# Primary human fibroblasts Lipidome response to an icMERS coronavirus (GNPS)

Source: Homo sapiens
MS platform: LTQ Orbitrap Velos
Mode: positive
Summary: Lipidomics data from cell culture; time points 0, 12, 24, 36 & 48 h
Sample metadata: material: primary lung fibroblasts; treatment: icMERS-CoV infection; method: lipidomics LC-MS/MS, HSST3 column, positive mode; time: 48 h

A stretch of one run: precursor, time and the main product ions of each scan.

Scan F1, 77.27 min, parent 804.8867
184.0728:100
356.3878:20
804.8941:16
300.3254:14
296.3305:5

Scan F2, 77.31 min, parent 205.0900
149.0728:100
187.1758:94
135.1806:62
188.0055:41
177.0854:27
164.0431:26
163.2099:24
109.0605:23
161.0750:22
121.1383:19

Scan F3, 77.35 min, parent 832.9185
184.0728:100
338.3769:55
832.9216:53
300.3251:21
744.8286:5
328.3572:4

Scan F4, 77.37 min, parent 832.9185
300.3196:100
338.4086:15
815.0229:9
355.0886:8
815.9088:7
745.1393:7
356.2545:6
184.0455:5

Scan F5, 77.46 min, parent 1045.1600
1028.2539:100
1027.1643:49
985.8900:39
792.7220:12
938.9548:12
760.9846:11
1005.7026:9
984.9257:9
986.7950:9
1015.6499:9

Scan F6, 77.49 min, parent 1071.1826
1054.3784:100
1053.6479:48
1052.5635:10
711.1010:6
985.6589:5
253.1279:5
684.7125:5

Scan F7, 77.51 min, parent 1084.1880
1067.3130:100
1068.2939:91
1050.3829:21
1025.0223:19
1032.6575:13
987.4474:10
646.8636:9
1056.3263:9
1021.4963:8
1048.3441:8

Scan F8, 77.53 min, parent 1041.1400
1023.2191:100
1024.3241:85
772.9874:20
1011.3164:17
1012.4458:16
772.0547:16
730.0293:13
1006.3376:11
1010.4618:10
981.1064:10

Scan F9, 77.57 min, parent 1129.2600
1129.2520:100
1069.1666:10
1112.0251:9
1111.1987:8
1092.6000:6
1099.2706:4
976.2703:3
1025.2998:3
1031.3195:3
1093.2865:3

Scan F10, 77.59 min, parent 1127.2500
1109.3704:100
1110.4279:74
1091.5968:25
1069.4834:24
502.7553:21
1042.1334:19
588.8423:13
1068.2561:13
796.0546:13
1083.9175:12

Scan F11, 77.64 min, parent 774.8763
774.8764:100
184.0731:1

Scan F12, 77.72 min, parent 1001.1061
983.2271:100
984.2074:86
941.2010:36
912.8741:17
985.1543:16
965.0853:11
955.2649:10
590.5759:9
943.9734:9
917.1750:9

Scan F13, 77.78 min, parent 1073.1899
1056.2739:100
1054.9564:48
923.9635:24
1014.0609:11
1015.1232:10
1013.0273:9
817.1903:9
976.5303:7
350.7977:6
565.7199:5

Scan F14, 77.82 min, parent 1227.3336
1210.4484:100
1209.4592:73
1167.6969:28
841.1207:24
1074.6432:20
845.1345:18
1169.6713:17
831.6377:17
1157.1152:17
1192.5009:17

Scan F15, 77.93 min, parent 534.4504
516.4958:100
517.5284:39
474.2841:24
475.2224:19
296.3207:15
499.4068:12
489.5973:9
476.1239:9
472.5695:7
447.5022:7

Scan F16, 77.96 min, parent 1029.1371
1012.2474:100
1011.2047:22
955.1385:5
970.0614:4

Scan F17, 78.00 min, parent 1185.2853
1168.5018:100
1167.4602:23
1125.1029:9
1087.4226:7
1085.1416:6
1127.2708:5
1154.8369:4
911.1449:4

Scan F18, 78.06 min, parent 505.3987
487.4611:100
488.3696:34
445.2318:24
496.9729:22
281.1560:14
283.0769:13
429.4989:12
469.6516:11
447.3195:10
459.5200:6

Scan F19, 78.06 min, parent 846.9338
184.0729:100
846.9354:69
356.3878:23
590.6587:22
828.9236:12
534.5970:11
124.9996:7
338.3772:4

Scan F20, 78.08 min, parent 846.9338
356.4102:100
829.0012:6
830.0637:4

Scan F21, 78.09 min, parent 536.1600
299.0610:100
281.0505:60
415.0356:59
149.0445:42
476.8692:24
359.0276:16
503.1064:12
167.0550:11
344.9755:11
221.0838:11

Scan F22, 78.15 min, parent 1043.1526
1026.3568:100
1025.1558:50
983.9955:23
983.1157:11
984.8357:8
579.5836:8
787.0873:7
760.2397:6
910.8719:5
979.9348:5

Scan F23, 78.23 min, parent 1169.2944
1151.6593:100
1027.1945:13
855.9762:12
1152.7046:12
1133.9777:11
967.1155:10
1111.5426:8
1125.1857:8
802.0046:7
1134.6367:7

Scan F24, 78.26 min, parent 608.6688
590.8170:100
591.7739:32
352.4667:25
296.3798:19

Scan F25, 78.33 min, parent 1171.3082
1154.3572:100
1153.4442:75
808.9271:36
919.8511:28
822.8090:25
1051.3752:23
647.8847:22
1135.3738:22
594.9187:20
596.4256:19

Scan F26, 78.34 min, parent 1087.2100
985.3899:100
265.0351:86
315.0140:79
124.8521:77
157.0051:76
506.0745:74
1024.5938:70
139.1775:70
145.1707:67

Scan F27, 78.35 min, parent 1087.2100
1069.1350:100
1070.3171:79
438.5389:21
852.8458:20
645.7557:19
634.6879:18
1051.7985:14
1055.2582:14
724.1187:13
798.9445:12

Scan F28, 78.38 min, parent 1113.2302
1096.1830:100
999.7179:68
1053.2729:63
1055.1392:51
1078.4808:49
1070.3099:39
911.1160:36
657.7850:34
792.8817:28
1095.2207:27

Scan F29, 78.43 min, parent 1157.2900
1139.4108:100
1140.1017:33
1059.2325:32
1097.6639:29
1082.5255:26
1030.1260:23
1001.1537:17
1129.6201:16
823.7634:16
1142.2036:15

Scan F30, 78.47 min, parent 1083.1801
1065.4026:100
1066.3652:75
1048.3429:38
1022.7950:27
967.8228:17
812.9854:16
815.1846:16
798.9873:15
1025.4323:12
1055.4689:12

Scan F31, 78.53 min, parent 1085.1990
1068.2966:100
1067.1980:41
1025.0326:16
1050.2031:10
1033.2435:9
1026.9832:9
982.4023:7
832.8477:6
929.1011:6
979.3469:6

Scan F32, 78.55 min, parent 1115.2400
1097.4595:100
1098.4058:44
1087.1213:24
1018.5526:23
876.6263:19
1071.1301:17
859.4230:16
745.8147:15
1055.9858:15
910.5984:13

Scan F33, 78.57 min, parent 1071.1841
1054.4397:100
1053.7026:37
1052.6809:8
816.3165:7
1035.9249:6
1012.9862:5
915.2729:5
646.8845:4
1055.2286:4

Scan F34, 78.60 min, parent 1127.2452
1109.5720:100
1081.7736:41
1029.3392:38
1097.4452:30
1067.3571:30
1110.7792:30
1039.4069:30
1047.2590:27
283.3194:21
1071.1847:21

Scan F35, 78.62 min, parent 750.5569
732.7441:100
390.3167:65
364.2927:61
387.4410:48
392.4722:40
609.7282:30
733.4961:28
361.4355:24
707.7246:19
691.7649:18

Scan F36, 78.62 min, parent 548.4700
133.0854:100
120.9956:82
264.2680:75
109.1009:53
252.1895:47
97.1008:47
507.0266:45
133.9655:43
367.0786:42
192.2012:42

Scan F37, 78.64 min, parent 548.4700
530.6079:100
531.5682:58
475.5283:57
488.4495:16
471.4724:16
490.4763:14
419.4813:11
539.3299:11
306.2205:9
512.7977:8

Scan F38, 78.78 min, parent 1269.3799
1252.4855:100
1251.4043:68
1209.6520:19
1186.5844:17
1214.2515:14
527.5204:12
1069.7628:11
1243.5046:11
946.8374:10
1234.5260:10

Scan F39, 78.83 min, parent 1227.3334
1210.5679:100
1209.4496:15
1167.3494:6
743.8987:6
1139.3344:5
597.1190:5
1198.3982:5
553.0502:4

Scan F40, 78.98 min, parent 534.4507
516.5341:100
517.5328:62
474.1209:30
499.3951:23
475.0512:22
476.1161:19
488.5968:16
492.5866:15
498.5321:15
491.4165:12

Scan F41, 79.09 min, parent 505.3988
487.4369:100
496.8994:20
469.4341:20
417.0597:18
488.4804:18
445.4554:17
283.1315:15
447.3799:15
429.1567:10
281.1417:9

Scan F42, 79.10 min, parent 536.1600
299.0611:100
281.0505:61
415.0356:55
149.0446:44
476.8693:20
359.0277:16
344.9758:13
167.0550:12
417.8561:10
221.0839:10

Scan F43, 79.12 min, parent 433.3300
98.9841:100
210.9496:14
208.9526:11

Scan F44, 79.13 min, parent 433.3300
320.9662:100
322.9967:75
141.1237:37
289.1763:36
275.0985:34
415.5055:31
416.3909:29
127.0942:27
307.3112:11
293.2230:10

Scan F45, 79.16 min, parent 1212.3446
1195.2415:100
1196.7095:32
708.8865:29
902.0531:23
1195.9324:22
837.8812:16
682.8644:16
792.8580:15
835.8793:14
1153.6549:13

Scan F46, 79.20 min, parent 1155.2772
1155.2671:100
1137.4785:17
1095.5645:9
806.7244:8
1117.5194:5
1126.1908:5
907.7993:4
969.0253:4
661.6202:4
569.6123:3

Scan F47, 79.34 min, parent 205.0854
187.1226:100
149.0805:93
188.1106:40
147.1169:34
135.1100:32
163.9913:31
177.0663:25
159.1706:20
109.0615:18
163.1658:11

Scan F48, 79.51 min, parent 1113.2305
1095.2972:100
1053.4054:48
1096.3671:37
605.6361:22
825.8427:17
1015.2607:16
792.5525:13
845.1033:13
753.5273:13
1083.0984:13

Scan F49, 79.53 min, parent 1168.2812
1151.3252:100
1152.2938:83
1153.0957:15
945.2245:14
851.2134:14
1007.6500:14
870.1595:14
757.5474:13
731.1856:12
1112.0670:12

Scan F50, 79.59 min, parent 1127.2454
1110.2030:100
1109.1945:100
843.0681:36
492.5362:23
768.1127:21
827.9159:20
715.6796:20
800.0320:19
856.5463:19
664.8661:17

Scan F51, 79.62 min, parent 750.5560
732.7777:100
390.3252:85
364.3318:82
626.6989:44
733.6840:32
392.3651:31
387.3898:29
707.5935:25
609.7352:23
732.1392:22

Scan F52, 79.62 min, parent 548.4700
109.1010:100
133.0856:92
123.1166:82
120.9954:77
414.9706:72
211.9044:70
330.8813:68
523.8202:67
222.7947:67
97.1029:67

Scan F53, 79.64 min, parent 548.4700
531.4640:100
475.5536:85
530.5256:84
512.4348:16
490.4612:14
474.4606:12
539.6152:12
513.6124:11
488.5651:11
471.4444:11

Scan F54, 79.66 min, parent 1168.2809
1150.4750:100
1151.5538:49
1138.6405:35
1108.2045:33
1055.2267:26
1021.8999:23
1088.1658:22
1110.1499:22
1130.3262:22
1093.9895:19

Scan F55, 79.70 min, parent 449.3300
431.4625:100
290.2430:55
291.2166:52
141.1506:40
432.3067:24
289.2469:23
309.2944:23
433.1404:18
389.3874:16
430.8111:15

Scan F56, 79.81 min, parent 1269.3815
1252.5594:100
1216.5283:7
1226.5281:7
1225.8066:5
1251.1451:5

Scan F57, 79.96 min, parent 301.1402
301.1407:100
240.2319:9
277.8257:3
294.8275:2
258.8978:2
245.0802:1
282.3136:1
95.0857:1
140.9259:1
95.0639:1

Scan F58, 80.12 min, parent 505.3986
487.4302:100
283.1009:18
488.3676:16
417.4347:16
497.0161:15
445.3744:11
281.1379:11
447.3894:10
221.2048:7
420.5136:7

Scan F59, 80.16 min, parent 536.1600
299.0611:100
281.0505:62
415.0357:55
149.0446:42
476.8693:26
359.0276:17
344.9758:13
167.0550:12
417.8563:11
221.0839:11

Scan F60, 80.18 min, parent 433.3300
98.9841:100
210.9497:14
208.9526:11

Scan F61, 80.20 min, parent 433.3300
320.9304:100
322.9462:76
275.1034:56
289.1470:55
415.3624:42
141.0934:33
416.3217:29
127.1022:27
85.0826:20
307.2333:16

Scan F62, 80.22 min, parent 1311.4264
1294.5626:100
1293.4279:17
1133.8265:7
952.2372:6
1237.4564:6
1148.6957:4
917.2026:4
1258.7137:4
1125.3685:4

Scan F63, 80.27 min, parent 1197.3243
1179.3555:100
1180.2621:61
641.7002:25
1155.5087:22
1149.9883:19
659.8804:19
666.5433:16
945.8049:14
1167.4242:14
1138.3510:14

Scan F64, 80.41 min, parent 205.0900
187.1160:100
149.0306:60
177.1434:46
163.0976:35
145.0615:22
164.0493:20
188.1916:19
109.1406:17
161.1253:13
159.1509:12

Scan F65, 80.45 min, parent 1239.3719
1221.3571:100
1222.3354:75
1053.9949:61
854.9561:38
533.8112:34
867.1295:31
591.9595:27
449.3581:26
920.4681:23
686.0400:20

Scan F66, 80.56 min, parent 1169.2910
1153.3162:100
1152.0345:26
752.0605:26
1128.7393:24
1116.4999:18
858.9147:15
1084.3170:15
717.1580:15
1095.1298:14
822.4668:13

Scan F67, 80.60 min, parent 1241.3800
1241.3805:100
1223.1515:20
1223.7987:10
1144.5248:8
1225.3673:7
1181.3384:7
1160.6394:7
1198.1028:6
1205.3129:6
605.6973:6

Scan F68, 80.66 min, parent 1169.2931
1152.0436:100
1151.3118:78
1081.5966:69
924.3025:58
906.0667:48
1112.0337:44
716.8953:43
1116.1234:43
566.5430:42
1152.8281:40

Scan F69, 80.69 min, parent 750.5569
732.7174:100
390.3040:77
364.4016:60
626.7900:50
733.5961:37
387.3392:31
690.6544:30
392.4369:29
609.5961:22
707.6273:20

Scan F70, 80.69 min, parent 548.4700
133.0849:100
120.9948:75
362.9928:69
106.8925:69
305.1384:66
123.1165:66
210.0405:63
306.1405:60
152.1048:57
260.8459:56

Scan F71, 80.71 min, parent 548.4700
530.5105:100
531.4945:94
475.3760:81
488.3955:26
504.4875:14
489.2503:14
490.4383:13
471.4439:10
462.4381:9
305.2264:8

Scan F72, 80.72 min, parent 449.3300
431.4175:100
290.2938:56
141.1357:41
291.1861:40
142.1080:34
85.0987:23
389.2494:22
99.0878:18
413.3692:16
308.3768:15

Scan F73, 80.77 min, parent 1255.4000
1237.6417:100
1238.6833:96
551.7076:40
1019.9136:30
1170.5005:25
922.3335:24
695.9106:24
1214.4364:23
654.7454:20
1183.5924:20

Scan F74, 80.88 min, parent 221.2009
203.1501:100
161.1133:22
137.1675:12
123.1391:11
193.1919:11
204.1392:9
151.1999:9
165.1488:8
179.1762:8
162.0813:7

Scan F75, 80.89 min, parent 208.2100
166.1585:100

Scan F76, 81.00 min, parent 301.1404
301.1406:100
240.2315:28
277.8251:9
106.8997:3
276.8194:3
282.3157:3
245.0789:3
236.2688:2
154.9124:2
175.1131:2

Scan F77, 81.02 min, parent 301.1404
283.1471:100
240.2685:60
284.2629:53
259.3037:18
241.2856:17
255.3152:17
201.1278:16
195.1347:13
170.1798:10
216.2533:9

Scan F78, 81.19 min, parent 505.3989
487.4365:100
488.4556:30
283.0726:25
497.1157:22
445.3750:18
417.1041:17
447.3159:13
281.1435:12
469.4953:9
431.6616:9

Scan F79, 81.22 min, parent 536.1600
299.0613:100
281.0508:61
415.0361:57
149.0447:47
476.8697:34
417.8565:16
359.0281:16
344.9760:14
167.0552:12
223.0633:10

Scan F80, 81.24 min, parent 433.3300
98.9841:100
210.9497:34
208.9526:25
320.9190:7
212.9468:4
322.9164:4

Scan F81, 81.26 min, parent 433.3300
320.9360:100
322.9518:64
415.3917:42
275.1048:39
289.1637:36
127.0795:26
416.3044:20
307.2125:14
318.9240:13
85.0949:12

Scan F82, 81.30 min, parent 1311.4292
1294.5680:100
1293.0632:9
1270.6001:8
1296.0432:7
751.0889:7
1258.3613:6
1309.7617:6
1251.4442:5
838.6119:5
1036.0754:5

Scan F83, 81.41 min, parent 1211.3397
1193.4424:100
1194.3324:72
1181.8335:38
1151.2766:32
1081.4753:28
520.8996:25
1177.0931:24
1098.4835:23
1192.4185:21
1164.3210:21

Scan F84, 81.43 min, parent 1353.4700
1336.6053:100
1335.4197:13
1263.5231:7
1351.6431:7
1324.5840:6
1224.4738:4
1307.7803:4

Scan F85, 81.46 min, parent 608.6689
590.7976:100
591.7856:38
296.3575:20

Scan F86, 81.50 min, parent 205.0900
187.1994:100
149.0101:91
188.1496:70
163.2069:44
135.0866:31
164.0247:25
109.0646:25
161.1679:20
121.0740:20
177.2013:16

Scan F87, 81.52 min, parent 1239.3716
1222.4551:100
1223.7483:34
1210.2943:30
1180.4003:24
1182.5924:24
915.9303:23
983.6544:21
1153.7235:17
1110.4618:17
633.4501:16

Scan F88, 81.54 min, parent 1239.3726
1222.4081:100
1221.4890:96
1194.4067:81
1065.6378:63
1154.9850:58
1179.2345:58
1180.2047:57
1196.3918:45
1081.3518:43
851.6968:42

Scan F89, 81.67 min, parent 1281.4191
1027.8784:100
1264.3694:96
1239.1051:88
680.8840:87
1152.6086:83
1222.5718:79
1226.2941:76
1030.2606:65
822.7428:58
1251.6451:57

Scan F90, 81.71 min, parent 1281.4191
1263.4008:100
1027.8165:46
1249.8865:44
1251.8857:43
632.6277:38
1246.6708:33
1221.9893:32
1245.5784:28
1264.3906:26
1225.0963:25

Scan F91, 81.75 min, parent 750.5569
732.7073:100
364.3632:60
390.4087:51
733.4120:17
626.7726:16
690.6206:16
392.4102:15
652.7365:13
705.5992:12
707.4078:11

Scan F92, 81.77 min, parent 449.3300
431.3972:100
141.1544:70
291.1792:62
290.2039:57
309.2824:24
433.2831:18
432.3631:18
289.3310:18
99.0966:15
307.2894:15

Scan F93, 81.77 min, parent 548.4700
133.0858:100
109.1007:63
120.9938:63
377.0563:53
379.0846:48
106.8948:47
364.3513:44
174.9432:43
170.2153:42
96.0961:41

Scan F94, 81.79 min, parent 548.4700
530.6063:100
531.4876:73
475.5386:67
488.2600:21
513.4113:20
474.6624:19
490.3562:15
471.4101:13
504.1098:13
306.1218:12

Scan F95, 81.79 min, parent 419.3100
360.8381:100
149.0229:48
378.8497:5

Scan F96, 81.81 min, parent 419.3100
275.1135:100
127.0979:45
401.3641:36
293.2846:31
149.0224:21
85.0892:13
402.3566:12
359.2518:9
383.4480:7
261.1694:5

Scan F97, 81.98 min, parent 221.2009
203.2120:100
161.1192:33
118.1407:21
163.1576:17
193.1676:16
165.0751:16
179.1029:15
204.2429:14
150.9909:12
175.2137:11

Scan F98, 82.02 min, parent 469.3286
329.1835:100
451.4155:83
452.4343:43
409.2798:25
450.7036:13
411.2218:11
381.1497:10
330.0748:8
383.9622:8
461.2195:7

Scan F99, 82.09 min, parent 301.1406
301.1405:100
240.2313:25
277.8250:8
294.8265:4
276.8169:3
241.9478:3
95.0860:2
292.9984:2
200.2391:2
261.7538:2

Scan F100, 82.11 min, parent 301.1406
283.3029:100
240.2992:73
259.2377:39
284.2479:23
245.3054:17
292.2606:13
199.0525:13
213.2649:13
225.1221:12
200.0024:10
